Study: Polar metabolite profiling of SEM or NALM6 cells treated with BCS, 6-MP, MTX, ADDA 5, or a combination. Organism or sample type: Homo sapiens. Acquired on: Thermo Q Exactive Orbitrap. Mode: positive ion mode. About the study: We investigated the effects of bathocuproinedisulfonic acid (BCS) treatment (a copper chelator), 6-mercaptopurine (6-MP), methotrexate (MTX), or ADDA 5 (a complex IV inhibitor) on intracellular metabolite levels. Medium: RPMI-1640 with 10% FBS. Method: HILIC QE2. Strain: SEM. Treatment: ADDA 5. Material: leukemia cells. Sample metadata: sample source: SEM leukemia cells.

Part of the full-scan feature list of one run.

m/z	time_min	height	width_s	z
228.050	9.01	1.5e5	13	-
177.087	9.04	4.6e5	37	-
383.012	9.04	4.6e5	13	-
248.035	9.04	3.2e5	10	-
279.090	9.04	2.9e5	29	-
379.087	9.04	2.9e5	12	-
379.134	9.04	2.6e5	21	-
425.129	9.04	2.0e5	12	-
342.129	9.04	1.7e5	15	-
391.134	9.04	1.5e5	16	-
351.103	9.06	2.8e5	42	-
72.081	9.06	2.5e5	12	-
164.067	9.06	1.9e5	18	-
451.119	9.06	1.9e5	38	-
279.118	9.06	1.5e5	12	-
229.129	9.09	3.5e5	15	-
255.061	9.09	3.5e5	22	-
686.097	9.11	3.1e5	13	-
559.151	9.11	1.9e5	47	-
123.055	9.13	1.1e6	19	-
243.097	9.13	7.1e5	23	-
437.092	9.13	6.9e5	20	-
420.331	9.13	5.4e5	56	-
428.036	9.13	3.0e5	12	-
301.066	9.13	2.6e5	15	-
110.027	9.13	2.3e5	15	-
318.092	9.13	1.9e5	22	-
136.062	9.16	8.7e5	13	-
73.790	9.16	7.1e5	10	-
332.561	9.16	4.6e5	10	2
848.132	9.16	2.5e5	10	-
85.052	9.16	2.0e5	9	-
73.789	9.16	1.9e5	15	-
337.095	9.16	1.7e5	23	-
130.042	9.18	8.4e5	12	-
314.134	9.18	1.9e5	31	-
73.901	9.18	1.9e5	7	-
445.978	9.18	1.5e5	9	-
183.040	9.21	9.7e5	18	-
153.030	9.21	4.6e5	10	-
412.098	9.21	4.5e5	22	-
147.029	9.21	4.4e5	19	-
130.010	9.21	4.4e5	16	-
85.052	9.21	4.0e5	13	-
130.059	9.21	3.5e5	18	-
85.028	9.21	3.2e5	9	-
148.004	9.21	3.0e5	13	-
147.088	9.21	2.6e5	13	-
150.128	9.21	2.5e5	99	-
415.098	9.21	2.2e5	51	-
460.203	9.21	1.6e5	28	-
351.055	9.21	1.6e5	13	-
436.108	9.21	1.5e5	19	-
236.076	9.23	8.5e5	15	-
128.018	9.23	4.2e5	12	-
706.128	9.23	2.9e5	13	-
438.096	9.23	1.7e5	12	-
210.080	9.23	1.7e5	7	-
118.050	9.23	1.7e5	10	-
129.066	9.26	7.7e5	19	-
169.059	9.26	2.7e5	25	-
235.634	9.26	2.3e5	10	-
626.978	9.26	2.2e5	20	-
172.141	9.26	1.7e5	18	-
219.061	9.28	1.3e6	16	-
344.097	9.28	2.8e5	31	-
552.076	9.28	2.3e5	13	-
112.039	9.31	3.9e5	31	-
446.104	9.31	3.2e5	9	-
95.013	9.33	1.2e6	20	-
463.119	9.33	5.9e5	20	-
148.082	9.33	5.8e5	18	-
130.089	9.33	3.5e5	19	-
279.159	9.33	3.4e5	94	-
269.106	9.33	3.2e5	29	-
159.029	9.33	2.6e5	15	-
80.049	9.33	2.6e5	18	-
456.058	9.33	2.3e5	35	-
75.031	9.33	2.2e5	13	-
130.039	9.33	2.1e5	7	-
517.130	9.35	7.9e5	16	-
551.073	9.35	5.6e5	20	-
368.082	9.35	5.4e5	19	-
276.998	9.35	3.2e5	16	-
348.103	9.35	2.1e5	15	-
378.083	9.38	9.6e5	20	1
363.114	9.38	9.0e5	15	-
375.040	9.38	8.0e5	25	1
365.082	9.38	4.3e5	18	-
296.051	9.38	4.2e5	15	-
222.061	9.38	3.5e5	23	-
516.122	9.38	2.4e5	7	-
197.044	9.38	2.2e5	9	-
348.092	9.38	2.2e5	7	-
284.029	9.38	2.1e5	15	-
170.097	9.38	2.0e5	41	-
354.103	9.38	1.9e5	22	-
311.051	9.40	9.6e5	13	-
157.061	9.40	9.5e5	20	-
473.119	9.40	5.5e5	12	-
318.081	9.40	5.1e5	16	-
365.105	9.40	4.4e5	13	-
541.142	9.40	4.1e5	29	-
384.042	9.40	3.5e5	16	-
377.086	9.40	2.9e5	19	-
394.145	9.40	2.8e5	12	-
288.071	9.40	2.6e5	18	-
202.082	9.40	2.5e5	18	-
346.088	9.40	2.4e5	40	-
255.016	9.40	2.1e5	16	-
309.092	9.40	1.9e5	15	-
366.054	9.40	1.9e5	15	-
429.100	9.40	1.8e5	23	-
419.093	9.40	1.8e5	34	-
424.108	9.40	1.8e5	16	-
567.050	9.40	1.7e5	18	-
223.071	9.40	1.7e5	12	-
495.090	9.40	1.7e5	7	-
129.018	9.43	1.6e6	19	-
194.066	9.43	1.3e6	19	-
197.056	9.43	1.1e6	13	-
381.113	9.43	7.8e5	23	-
74.024	9.43	7.6e5	12	-
267.061	9.43	7.1e5	13	-
344.072	9.43	6.8e5	16	-
493.111	9.43	6.8e5	12	-
265.103	9.43	6.5e5	40	-
334.124	9.43	5.6e5	15	-
90.055	9.43	4.8e5	13	-
237.006	9.43	4.3e5	16	-
262.103	9.43	3.4e5	18	-
416.067	9.43	3.3e5	26	-
458.086	9.43	3.0e5	16	-
331.077	9.43	3.0e5	12	-
452.103	9.43	2.7e5	28	-
360.092	9.43	2.4e5	20	-
363.103	9.43	2.3e5	40	-
165.066	9.43	2.2e5	18	-
378.102	9.43	2.1e5	16	-
518.133	9.43	1.9e5	13	-
228.050	9.43	1.8e5	13	-
227.066	9.45	1.5e6	12	-
88.039	9.45	1.3e6	12	-
136.060	9.45	1.0e6	12	-
199.021	9.45	9.9e5	16	-
179.045	9.45	8.9e5	12	-
134.058	9.45	5.1e5	9	-
248.124	9.45	4.7e5	23	-
206.066	9.45	4.5e5	19	-
113.023	9.45	4.5e5	19	-
209.056	9.45	4.3e5	13	-
193.054	9.45	4.2e5	16	-
447.105	9.45	3.8e5	12	-
234.061	9.45	3.6e5	41	-
177.066	9.45	3.3e5	16	-
264.084	9.45	3.2e5	9	-
124.063	9.45	3.0e5	19	-
393.114	9.45	3.0e5	18	-
199.072	9.45	2.9e5	12	-
394.078	9.45	2.6e5	19	-
312.082	9.45	2.5e5	18	-
666.131	9.45	2.4e5	13	-
159.113	9.45	2.3e5	70	-
414.059	9.45	2.1e5	15	-
553.998	9.45	2.0e5	12	-
318.092	9.45	2.0e5	10	-
322.113	9.45	1.9e5	15	-
70.029	9.45	1.8e5	10	-
289.055	9.45	1.7e5	12	-
210.061	9.48	1.7e6	13	-
291.082	9.48	1.5e6	16	-
360.060	9.48	1.3e6	20	-
429.059	9.48	1.0e6	10	1
264.071	9.48	9.9e5	15	-
272.087	9.48	7.0e5	15	-
382.042	9.48	6.3e5	16	-
421.107	9.48	4.9e5	18	-
433.092	9.48	4.4e5	18	-
350.119	9.48	4.2e5	31	-
170.045	9.48	4.1e5	13	-
176.056	9.48	3.9e5	20	-
163.050	9.48	3.5e5	10	-
214.032	9.48	3.4e5	9	-
323.061	9.48	3.4e5	13	-
235.092	9.48	3.1e5	18	-
312.092	9.48	3.0e5	25	-
399.012	9.48	2.9e5	10	-
366.102	9.48	2.8e5	13	-
456.071	9.48	2.8e5	16	-
407.129	9.48	2.5e5	22	-
474.083	9.48	2.5e5	13	-
187.024	9.48	2.4e5	12	-
144.029	9.48	2.3e5	39	-
151.050	9.48	2.3e5	9	-
350.108	9.48	1.9e5	25	-
334.076	9.48	1.9e5	28	-
332.097	9.48	1.8e5	16	-
175.043	9.48	1.7e5	10	-
155.034	9.48	1.7e5	13	-
356.058	9.48	1.6e5	6	-
